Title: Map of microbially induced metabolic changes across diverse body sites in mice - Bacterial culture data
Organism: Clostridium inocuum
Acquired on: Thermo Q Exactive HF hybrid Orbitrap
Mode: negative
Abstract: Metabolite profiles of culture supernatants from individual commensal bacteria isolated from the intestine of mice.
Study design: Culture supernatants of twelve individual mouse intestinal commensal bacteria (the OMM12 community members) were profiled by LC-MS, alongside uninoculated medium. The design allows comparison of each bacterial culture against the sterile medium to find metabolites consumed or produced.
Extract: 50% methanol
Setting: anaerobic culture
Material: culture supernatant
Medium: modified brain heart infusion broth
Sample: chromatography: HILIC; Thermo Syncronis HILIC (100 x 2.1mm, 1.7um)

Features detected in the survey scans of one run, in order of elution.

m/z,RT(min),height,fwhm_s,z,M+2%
227.139,6.95,4.9e4,21,1,-
361.105,6.95,4.6e4,6,-,-
470.022,6.95,4.0e4,5,-,-
348.894,6.95,3.8e4,17,-,-
411.990,6.95,3.5e4,5,-,-
484.868,6.95,2.8e4,13,-,-
159.869,6.95,2.7e4,6,-,-
479.977,6.95,2.5e4,6,-,-
266.931,6.95,2.1e4,20,-,-
334.918,6.95,2.0e4,16,-,-
224.998,6.95,2.0e4,22,-,-
605.997,6.95,1.8e4,5,-,-
254.161,6.95,1.7e4,5,-,-
216.134,6.95,1.7e4,5,-,-
547.965,6.95,1.7e4,6,-,-
664.255,6.95,1.6e4,6,1,-
485.996,6.95,1.5e4,4,-,-
129.962,6.95,1.4e4,35,-,-
429.092,6.95,1.1e4,5,-,-
154.995,6.95,9.9e3,24,-,-
386.857,6.95,9.6e3,8,-,-
732.242,6.95,9.5e3,5,-,-
269.110,6.96,7.7e4,24,-,-
538.009,6.96,1.9e4,5,-,-
151.996,6.96,1.6e4,24,-,-
360.972,6.96,1.4e4,11,-,-
295.126,6.96,1.1e4,16,-,-
588.895,6.98,5.6e4,10,-,-
620.842,6.98,1.0e4,11,-,-
159.869,6.99,4.2e4,5,-,-
604.869,6.99,3.8e4,10,-,-
420.072,6.99,3.5e4,29,-,-
556.046,6.99,1.4e4,8,-,-
405.085,6.99,1.3e4,11,-,-
265.936,6.99,1.2e4,20,-,-
181.965,6.99,1.1e4,5,-,-
249.032,6.99,9.6e3,15,-,-
462.876,7.00,3.6e4,18,-,-
416.881,7.00,3.1e4,15,-,-
327.968,7.00,2.8e4,5,-,-
488.059,7.00,2.8e4,24,-,-
337.098,7.00,2.5e4,18,-,-
552.855,7.00,2.5e4,9,-,-
259.981,7.00,2.5e4,6,-,-
534.064,7.00,2.4e4,24,-,-
112.995,7.00,2.2e4,3,-,-
182.976,7.00,2.0e4,20,-,-
334.176,7.00,1.9e4,6,-,-
656.882,7.00,1.7e4,10,-,-
395.955,7.00,1.6e4,5,-,-
386.938,7.00,1.5e4,9,-,-
79.957,7.00,1.0e4,7,-,-
724.869,7.00,9.7e3,4,-,-
454.925,7.00,9.6e3,14,-,-
602.052,7.00,9.6e3,20,-,-
410.863,7.01,2.3e4,24,-,-
672.856,7.01,1.6e4,11,-,-
333.924,7.01,1.6e4,15,-,-
402.905,7.01,1.2e4,11,-,-
287.970,7.01,1.1e4,20,-,-
434.100,7.01,1.1e4,4,-,-
367.905,7.01,9.9e3,20,-,-
344.217,7.02,3.1e4,15,-,-
112.976,7.02,1.9e4,9,-,-
465.001,7.02,1.7e4,4,-,-
532.988,7.02,1.1e4,5,-,-
95.976,7.02,9.5e3,3,-,-
423.017,7.03,7.6e4,5,1,-
543.017,7.03,6.7e4,4,1,-
261.040,7.03,5.4e4,4,1,30
329.027,7.03,5.3e4,5,1,37
491.004,7.03,5.0e4,5,1,-
278.074,7.03,4.5e4,7,1,-
429.152,7.03,4.1e4,3,-,-
293.050,7.03,3.9e4,5,1,-
349.011,7.03,3.6e4,5,-,-
558.991,7.03,3.2e4,5,-,-
225.063,7.03,2.6e4,5,-,-
611.004,7.03,2.6e4,5,1,-
497.139,7.03,2.5e4,3,-,-
416.998,7.03,2.5e4,5,-,-
397.014,7.03,2.2e4,5,-,-
488.187,7.03,2.0e4,5,-,-
556.174,7.03,1.8e4,4,-,-
565.126,7.03,1.6e4,3,-,-
116.050,7.03,1.5e4,3,-,-
633.114,7.03,1.1e4,3,-,-
309.024,7.03,1.0e4,5,-,-
552.972,7.03,1.0e4,4,-,-
412.988,7.03,9.6e3,4,-,-
345.001,7.03,9.4e3,4,-,-
84.990,7.04,8.4e4,9,-,-
112.993,7.04,2.0e4,12,-,-
342.875,7.04,1.8e4,28,-,-
626.978,7.04,1.6e4,4,-,-
484.985,7.04,1.5e4,5,-,-
112.976,7.04,1.5e4,9,-,-
678.991,7.04,1.3e4,4,-,-
249.087,7.04,1.1e4,4,-,-
311.105,7.04,1.1e4,5,-,-
